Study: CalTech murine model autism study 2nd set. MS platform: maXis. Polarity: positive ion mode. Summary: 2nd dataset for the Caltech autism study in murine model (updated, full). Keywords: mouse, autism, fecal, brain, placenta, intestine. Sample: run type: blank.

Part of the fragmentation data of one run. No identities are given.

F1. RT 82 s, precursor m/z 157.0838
m/z 97.1050(7) / 114.9750(11) / 125.0022(15) / 126.0446(8) / 128.9522(6) / 131.9729(8) / 132.9591(7) / 146.9985(6) / 157.0851(100).

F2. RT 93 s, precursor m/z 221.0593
m/z 148.0148(4) / 150.0130(1) / 157.0099(4) / 159.9674(2) / 169.0619(5) / 170.0617(4) / 171.0750(2) / 178.9993(2) / 185.0838(14) / 186.0888(30) / 187.0920(1) / 196.9314(4) / 203.0070(4) / 204.0120(2) / 208.0591(4) / 214.9338(2) / 221.0571(100).

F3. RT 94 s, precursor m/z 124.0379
m/z 108.9594(10) / 113.9580(24) / 124.0388(100).

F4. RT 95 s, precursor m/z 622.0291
m/z 188.0097(9) / 227.9388(5) / 247.9319(5) / 286.9339(5) / 287.8350(5) / 300.9152(7) / 331.0085(6) / 349.9344(4) / 360.9771(4) / 370.9682(5) / 382.8719(5) / 385.0352(5) / 397.9155(4) / 399.2768(7) / 454.1797(5) / 457.9830(5) / 465.3897(5) / 474.1406(5) / 476.8427(4) / 477.3941(5) / 502.9051(5) / 531.1426(5) / 538.3705(8) / 540.0011(10) / 562.0015(4) / 562.8057(5) / 569.3180(9) / 622.0298(100).

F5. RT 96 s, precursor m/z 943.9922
m/z 304.9347(10) / 306.9550(7) / 457.3971(11) / 535.2073(8) / 564.3230(6) / 605.7418(10) / 639.6732(7) / 657.9841(9) / 690.8839(4) / 709.0487(7) / 775.7455(12) / 780.9074(11) / 784.5599(6) / 808.2117(7) / 815.0618(9) / 836.0703(5) / 838.4459(4) / 862.9303(8) / 868.8110(6) / 898.6754(5) / 943.9781(100).

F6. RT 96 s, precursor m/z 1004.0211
m/z 438.8159(4) / 453.8767(5) / 480.8842(6) / 511.4146(6) / 537.6927(5) / 651.7764(6) / 665.3024(4) / 683.6555(8) / 692.1071(4) / 711.3552(4) / 727.7073(5) / 782.6658(4) / 784.9094(4) / 786.8221(4) / 788.7416(4) / 844.1315(6) / 898.0117(4) / 908.7669(6) / 921.3448(6) / 922.9868(4) / 942.3581(6) / 943.8337(5) / 943.9208(11) / 943.9905(100) / 944.8948(5) / 944.9973(14) / 948.8112(4) / 955.2190(5).

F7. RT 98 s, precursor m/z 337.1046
m/z 109.1030(6) / 119.0019(7) / 143.0427(12) / 179.0558(13) / 184.9511(11) / 187.8768(9) / 189.0068(8) / 208.9798(7) / 223.0392(9) / 231.9869(10) / 240.0562(13) / 243.0095(12) / 248.9068(8) / 250.9637(11) / 254.9423(6) / 260.9007(9) / 269.0318(6) / 276.9545(7) / 280.9473(13) / 282.9522(6) / 290.8871(10) / 291.0721(7) / 292.3561(10) / 296.2860(9) / 309.3748(9) / 315.8918(6) / 332.9711(5) / 337.1043(100).

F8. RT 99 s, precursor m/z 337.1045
m/z 139.0120(5) / 140.0003(7) / 146.0019(13) / 165.9852(14) / 187.0194(9) / 211.8326(8) / 216.9191(12) / 261.9713(12) / 278.8371(7) / 281.0063(8) / 293.1386(8) / 301.0577(8) / 313.2126(9) / 316.9807(6) / 324.9560(13) / 335.1857(12) / 335.2646(11) / 337.1011(100).

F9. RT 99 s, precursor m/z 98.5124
m/z 77.9977(14) / 87.0057(100) / 95.0136(16) / 96.0100(62) / 96.0920(5).

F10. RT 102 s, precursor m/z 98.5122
m/z 87.0039(54) / 87.0385(21) / 90.9481(12) / 95.9907(32) / 96.0100(100).

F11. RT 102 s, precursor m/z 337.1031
m/z 117.0191(8) / 168.9416(6) / 170.9443(8) / 178.9695(13) / 198.8560(12) / 204.9357(9) / 224.9682(7) / 229.0018(11) / 255.0692(14) / 256.9234(7) / 262.8677(8) / 291.0651(8) / 292.9583(12) / 294.9010(7) / 294.9450(9) / 329.9378(13) / 335.1995(11) / 337.1043(100).

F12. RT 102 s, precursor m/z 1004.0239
m/z 83.0214(11) / 388.8026(7) / 406.4863(10) / 517.8121(7) / 523.6692(7) / 541.8624(5) / 563.5817(10) / 566.7644(9) / 590.5328(5) / 590.8762(5) / 611.8364(7) / 641.6953(6) / 646.4127(8) / 705.7905(6) / 742.6774(6) / 744.8556(7) / 753.8547(6) / 765.8681(6) / 799.7065(5) / 812.6440(9) / 840.8547(7) / 876.6183(7) / 878.6161(6) / 892.2061(13) / 926.6098(7) / 943.9016(12) / 943.9866(100) / 944.9873(26).

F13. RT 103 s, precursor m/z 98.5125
m/z 77.9969(14) / 87.0050(100) / 90.9483(17) / 96.0099(85).

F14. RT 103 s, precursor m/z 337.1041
m/z 110.1052(11) / 111.0431(9) / 137.9911(16) / 179.0641(10) / 205.0340(9) / 223.1503(12) / 227.0236(12) / 257.9796(11) / 277.2181(5) / 280.8992(16) / 282.9454(8) / 296.9149(11) / 297.2082(14) / 311.0939(7) / 318.1069(6) / 319.2894(10) / 331.1343(5) / 331.2138(6) / 332.1267(8) / 335.1627(17) / 335.2567(8) / 337.1042(100).

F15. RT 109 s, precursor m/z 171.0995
m/z 84.9621(34) / 90.9040(8) / 111.0433(5) / 125.9839(9) / 128.9862(8) / 129.9891(10) / 131.9277(9) / 134.9435(10) / 138.0267(11) / 143.9957(11) / 146.9990(7) / 148.0182(27) / 149.9374(24) / 162.0147(15) / 166.0049(10) / 171.0981(100).

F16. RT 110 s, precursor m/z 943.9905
m/z 83.0209(14) / 159.0527(10) / 176.9876(7) / 416.2710(6) / 440.8042(10) / 448.7502(7) / 461.9679(8) / 462.1945(8) / 543.7886(8) / 558.7045(8) / 607.6969(9) / 608.2776(9) / 623.0479(8) / 671.7102(7) / 684.0663(10) / 695.6705(10) / 727.4141(9) / 738.6583(6) / 738.8818(6) / 793.8934(15) / 801.2235(9) / 823.6498(6) / 853.0610(7) / 871.6628(9) / 917.0037(8) / 921.9857(8) / 923.0186(8) / 943.9941(100).

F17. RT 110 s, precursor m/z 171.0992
m/z 84.9613(7) / 97.0122(11) / 111.0051(8) / 116.9882(7) / 125.0213(8) / 125.9704(12) / 126.0843(9) / 130.9562(9) / 131.9308(6) / 132.0039(23) / 144.0622(13) / 146.9939(8) / 147.9888(10) / 148.0175(37) / 150.0169(31) / 156.8690(15) / 156.9754(8) / 162.0090(8) / 165.0363(7) / 165.9782(11) / 171.1000(100).

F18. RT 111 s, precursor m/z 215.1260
m/z 114.9674(10) / 126.9835(9) / 129.9917(10) / 131.9305(15) / 143.0132(10) / 149.9296(6) / 149.9414(8) / 167.0233(10) / 167.9366(7) / 169.9411(9) / 174.9547(8) / 176.9834(7) / 188.0861(6) / 188.9990(10) / 198.9225(4) / 211.0173(6) / 215.1273(100).

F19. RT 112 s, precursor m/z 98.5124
m/z 87.0047(100) / 90.9527(12) / 96.0105(44).

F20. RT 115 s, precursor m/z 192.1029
m/z 117.0891(7) / 128.9381(5) / 134.9734(6) / 135.0405(8) / 150.0651(4) / 150.0916(7) / 150.9227(7) / 162.9700(6) / 164.9829(5) / 167.9839(14) / 168.9442(7) / 178.0659(6) / 178.9531(8) / 184.7800(4) / 186.7862(5) / 192.1015(100).

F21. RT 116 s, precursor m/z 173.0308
m/z 84.9605(18) / 122.0262(26) / 125.9861(12) / 131.9298(21) / 132.0118(32) / 137.0166(7) / 146.0317(18) / 148.0200(12) / 148.9667(9) / 149.9364(36) / 149.9936(20) / 150.0143(100) / 150.9981(11) / 151.0295(15) / 158.0101(13) / 165.0020(13) / 167.9531(24).

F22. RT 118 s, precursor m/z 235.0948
m/z 126.1225(4) / 137.9931(6) / 164.0073(4) / 167.0673(4) / 180.0248(4) / 181.0349(4) / 189.0075(8) / 193.9352(5) / 194.0968(3) / 194.1731(8) / 200.0723(5) / 201.0029(5) / 204.9814(6) / 205.9912(2) / 207.0551(4) / 211.9936(5) / 215.1313(5) / 228.9518(11) / 229.9725(3) / 235.0958(100).

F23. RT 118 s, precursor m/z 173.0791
m/z 83.0847(16) / 125.9636(9) / 126.9730(10) / 129.0935(9) / 131.0427(12) / 131.9099(13) / 131.9312(31) / 132.9341(8) / 143.9925(10) / 148.9620(13) / 149.9406(65) / 150.0138(100) / 151.0176(12) / 151.9388(12) / 155.9838(9) / 162.8090(7) / 165.0081(15) / 167.9548(33) / 169.0423(11) / 173.0806(88).

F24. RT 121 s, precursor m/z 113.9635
m/z 90.9472(42) / 91.0005(14) / 97.9941(11) / 99.0224(16) / 108.9561(21) / 113.9627(100).

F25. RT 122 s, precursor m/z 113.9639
m/z 90.9486(100) / 108.9568(34) / 113.9639(89).

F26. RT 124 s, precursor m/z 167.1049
m/z 84.9593(33) / 102.9717(3) / 125.0837(3) / 125.9861(18) / 130.9675(4) / 143.9957(19) / 150.0523(4) / 151.0946(8) / 162.0049(4) / 167.1036(100).

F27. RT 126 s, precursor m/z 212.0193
m/z 92.0508(34) / 106.0558(14) / 107.0602(6) / 108.0473(18) / 139.9648(10) / 141.9557(9) / 143.9999(10) / 156.0098(100) / 157.0098(13) / 162.0128(17) / 164.9405(8) / 169.1274(7) / 169.9508(13) / 185.9778(24) / 186.9353(6) / 189.0048(16) / 200.0031(12) / 200.9113(7) / 200.9415(9) / 201.0114(12) / 201.9449(48) / 202.9537(10) / 203.9534(16) / 203.9816(20) / 205.9438(6) / 205.9649(7) / 210.0094(12).

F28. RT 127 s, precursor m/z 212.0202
m/z 84.9576(19) / 92.0488(36) / 108.0434(7) / 109.0721(10) / 120.0532(15) / 125.9861(12) / 128.9173(16) / 130.9185(10) / 140.0217(11) / 146.9183(10) / 147.9261(8) / 156.0106(100) / 157.0128(31) / 160.0034(10) / 188.9995(18) / 189.1976(13) / 189.2264(8) / 189.2450(13) / 190.0065(20) / 192.9996(10) / 195.1224(8) / 196.0231(7) / 198.0043(14) / 201.9003(10) / 201.9422(10) / 202.9469(21) / 203.9424(10) / 203.9730(8).

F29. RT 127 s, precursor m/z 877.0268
m/z 156.0148(2) / 218.7807(1) / 285.0226(3) / 286.0286(1) / 287.0256(1) / 306.1495(1) / 306.3477(1) / 306.9368(3) / 307.0026(100) / 308.0081(13) / 309.0009(25) / 310.0016(3) / 310.0394(1) / 310.9940(1) / 325.0133(3) / 340.9855(1) / 350.0291(1) / 358.9902(1) / 378.9986(1) / 425.0535(1) / 591.0120(10) / 592.0020(2) / 592.9982(5) / 594.0157(1) / 596.0175(1) / 605.9872(1) / 611.0165(1) / 726.3995(1).

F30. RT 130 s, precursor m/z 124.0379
m/z 84.9603(9) / 102.9728(9) / 113.9668(9) / 115.9680(5) / 124.0392(100).

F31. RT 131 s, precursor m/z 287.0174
m/z 85.0611(10) / 92.0501(24) / 108.0443(10) / 121.1027(8) / 123.0776(10) / 134.9301(9) / 140.1453(9) / 142.0359(5) / 145.0473(9) / 156.0108(100) / 156.9761(5) / 157.0215(26) / 158.0105(9) / 184.0320(9) / 229.9967(16) / 234.0168(9) / 240.1134(11) / 258.9691(8) / 263.0631(17) / 267.0341(12) / 269.1677(11) / 285.0213(15) / 285.1310(85).

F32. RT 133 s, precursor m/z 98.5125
m/z 77.9961(19) / 86.0115(30) / 87.0045(61) / 96.0097(100).

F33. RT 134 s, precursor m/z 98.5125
m/z 86.0108(24) / 87.0037(100) / 90.9507(14) / 96.0098(89).

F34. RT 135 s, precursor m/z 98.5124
m/z 79.0202(48) / 86.9855(38) / 87.0046(89) / 88.0224(33) / 96.0108(100).

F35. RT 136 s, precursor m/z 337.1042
m/z 130.9675(6) / 130.9811(6) / 139.0048(8) / 142.9457(8) / 187.0200(8) / 221.0329(8) / 234.8406(11) / 235.0430(6) / 253.0033(6) / 258.0646(8) / 265.0766(5) / 268.9774(7) / 270.0278(10) / 276.9766(8) / 286.9931(9) / 288.9289(7) / 289.9508(8) / 291.0878(4) / 295.9987(14) / 309.1050(12) / 312.9390(7) / 333.2188(12) / 335.2146(6) / 337.1072(100).

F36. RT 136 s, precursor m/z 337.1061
m/z 149.0123(8) / 161.9979(8) / 190.9615(5) / 196.0772(8) / 209.0530(10) / 222.9584(8) / 230.8604(5) / 231.0245(10) / 247.0668(8) / 251.1148(9) / 255.0348(7) / 255.9996(8) / 260.9282(8) / 273.9602(10) / 277.1115(8) / 278.9539(5) / 284.8700(8) / 313.9406(7) / 314.0516(7) / 314.7979(8) / 315.0732(10) / 318.2664(7) / 319.1068(6) / 319.2840(8) / 322.9289(11) / 326.1344(7) / 332.9010(7) / 337.1067(100).

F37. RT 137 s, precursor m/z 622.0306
m/z 183.9528(6) / 189.9398(5) / 204.9709(6) / 233.8429(5) / 246.9205(19) / 266.0098(5) / 266.9255(6) / 267.9409(5) / 287.9557(9) / 304.9464(6) / 309.9543(7) / 319.9997(7) / 373.9543(5) / 390.4253(6) / 393.9872(6) / 398.4088(7) / 409.0652(6) / 475.9951(5) / 494.8435(8) / 497.0475(5) / 526.1124(5) / 534.8751(6) / 540.0125(14) / 558.0376(5) / 595.9093(7) / 599.1681(6) / 601.0036(5) / 622.0295(100).

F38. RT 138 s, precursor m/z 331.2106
m/z 124.9725(4) / 149.0648(7) / 150.0606(6) / 158.0206(5) / 167.0200(3) / 171.8827(5) / 178.9754(3) / 184.9953(4) / 216.9565(5) / 219.0212(3) / 219.0836(4) / 220.9935(3) / 247.0851(4) / 266.9065(3) / 276.9117(2) / 276.9418(4) / 278.8490(2) / 279.2444(5) / 281.9976(2) / 290.9514(3) / 302.9008(2) / 305.9995(3) / 312.0122(3) / 313.1923(2) / 315.0838(3) / 329.1965(20) / 331.2094(100).

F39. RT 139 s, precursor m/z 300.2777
m/z 101.9529(5) / 109.1013(4) / 140.1416(17) / 141.1480(12) / 146.9940(5) / 167.9399(7) / 185.9627(3) / 187.9478(6) / 189.9918(6) / 209.1496(7) / 210.9551(3) / 213.9535(3) / 221.0562(3) / 231.1067(4) / 235.1772(8) / 239.0871(3) / 240.8892(5) / 240.9926(5) / 243.0167(5) / 250.1622(6) / 255.2040(4) / 258.1043(4) / 261.1792(4) / 262.9801(4) / 263.0906(3) / 275.9286(5) / 278.9454(3) / 300.2785(100).

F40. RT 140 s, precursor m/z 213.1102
m/z 84.9587(14) / 95.0114(8) / 102.9692(21) / 114.0626(7) / 120.9865(10) / 125.9851(14) / 131.9286(7) / 133.9333(9) / 144.9999(7) / 149.9389(12) / 169.9551(10) / 179.0353(9) / 183.0161(10) / 190.9655(6) / 195.0379(7) / 195.1391(6) / 208.1677(18) / 213.1100(100).

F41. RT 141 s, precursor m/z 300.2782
m/z 108.9553(20) / 136.9323(18) / 140.1273(15) / 140.1432(28) / 165.9938(20) / 173.0756(17) / 175.0386(17) / 182.9320(24) / 184.9590(25) / 189.0379(15) / 194.0077(20) / 194.9382(15) / 198.9737(24) / 200.9020(20) / 209.1026(16) / 209.1539(26) / 210.1485(19) / 212.9510(23) / 227.9971(20) / 235.9700(45) / 236.8607(20) / 240.1202(30) / 241.9875(26) / 245.1649(21) / 265.1760(28) / 273.9239(13) / 294.9594(17) / 300.2789(100).

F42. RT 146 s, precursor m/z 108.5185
m/z 78.0027(50) / 87.0029(67) / 87.0339(38) / 93.0257(49) / 95.0118(29) / 96.0093(100) / 105.0140(32).

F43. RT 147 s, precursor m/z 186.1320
m/z 113.9633(6) / 114.9710(8) / 115.9807(6) / 116.9618(7) / 116.9991(7) / 118.9944(7) / 136.9521(8) / 139.9896(7) / 143.9603(6) / 145.1066(18) / 145.9492(7) / 156.0065(8) / 161.8613(11) / 161.9655(6) / 163.0131(6) / 163.1156(100) / 163.9442(12) / 164.0188(8) / 164.1145(10) / 165.0053(22) / 167.0343(7) / 169.1088(7) / 173.0927(7) / 174.0777(13) / 179.9795(6) / 181.1253(20) / 181.9567(17) / 186.1321(49).

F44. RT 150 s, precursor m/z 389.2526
m/z 138.0528(6) / 143.0545(5) / 197.9689(7) / 200.0250(2) / 202.8554(7) / 207.1019(5) / 236.9279(5) / 248.9659(3) / 258.9821(5) / 271.0851(4) / 296.8961(5) / 307.0569(4) / 316.1793(3) / 349.1945(7) / 363.2424(4) / 363.8497(2) / 387.2361(12) / 389.2479(100).

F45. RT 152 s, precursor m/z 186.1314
m/z 75.0255(10) / 79.0215(6) / 89.0403(6) / 99.9674(6) / 116.9687(7) / 117.0750(7) / 117.9813(10) / 127.0937(5) / 128.0977(3) / 131.9768(7) / 132.9720(9) / 139.9789(4) / 140.9872(5) / 141.0945(9) / 144.0001(5) / 153.9574(5) / 161.9721(10) / 163.0029(5) / 163.1164(100) / 164.1211(11) / 167.0692(7) / 179.9764(4) / 181.1279(18) / 181.9465(7) / 186.1324(29).

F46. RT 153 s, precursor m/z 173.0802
m/z 84.9600(9) / 104.0027(6) / 113.9992(10) / 116.9716(10) / 122.0230(7) / 126.9271(7) / 131.9295(15) / 150.0144(100) / 153.9828(7) / 155.9770(10) / 158.9603(6) / 163.0452(13) / 167.9103(11) / 167.9559(29) / 173.0800(44).

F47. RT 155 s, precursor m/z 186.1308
m/z 81.0693(9) / 84.9599(8) / 98.9881(6) / 114.9686(7) / 117.9792(13) / 119.9515(11) / 119.9739(11) / 127.0909(16) / 145.0746(8) / 145.1037(19) / 153.9495(9) / 157.0257(7) / 161.9783(9) / 162.0020(9) / 163.0119(19) / 163.0627(8) / 163.1163(100) / 163.9403(7) / 163.9640(14) / 164.1174(10) / 165.1162(9) / 167.9810(7) / 174.0952(11) / 181.0080(12) / 181.1252(57) / 181.9527(13) / 182.1288(16) / 186.1327(59).

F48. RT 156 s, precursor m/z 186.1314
m/z 75.0249(12) / 79.0260(11) / 106.9667(9) / 107.0527(8) / 113.9651(20) / 117.9848(9) / 118.9657(11) / 119.9763(12) / 125.9884(8) / 128.0984(19) / 135.9482(7) / 135.9852(8) / 145.1075(23) / 147.0840(9) / 155.9967(10) / 161.9698(18) / 162.9539(11) / 163.0023(9) / 163.1159(100) / 163.9455(8) / 163.9626(9) / 164.0700(10) / 165.0605(8) / 166.0746(11) / 179.9835(15) / 181.1281(59) / 181.9510(13) / 186.1313(96).

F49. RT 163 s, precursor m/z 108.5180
m/z 78.0010(41) / 85.0071(30) / 86.0090(30) / 87.0017(65) / 94.0144(23) / 96.0094(100) / 97.0092(42) / 98.0165(26).

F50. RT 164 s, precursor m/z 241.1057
m/z 105.0741(9) / 117.0371(7) / 141.1297(8) / 155.9683(6) / 179.1046(5) / 195.2450(7) / 216.0127(10) / 217.0772(7) / 223.1662(8) / 238.0358(6) / 241.1057(100).

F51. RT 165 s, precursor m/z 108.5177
m/z 87.0049(76) / 88.0041(100) / 96.0098(66) / 98.0167(71) / 105.0166(82) / 105.0281(61).
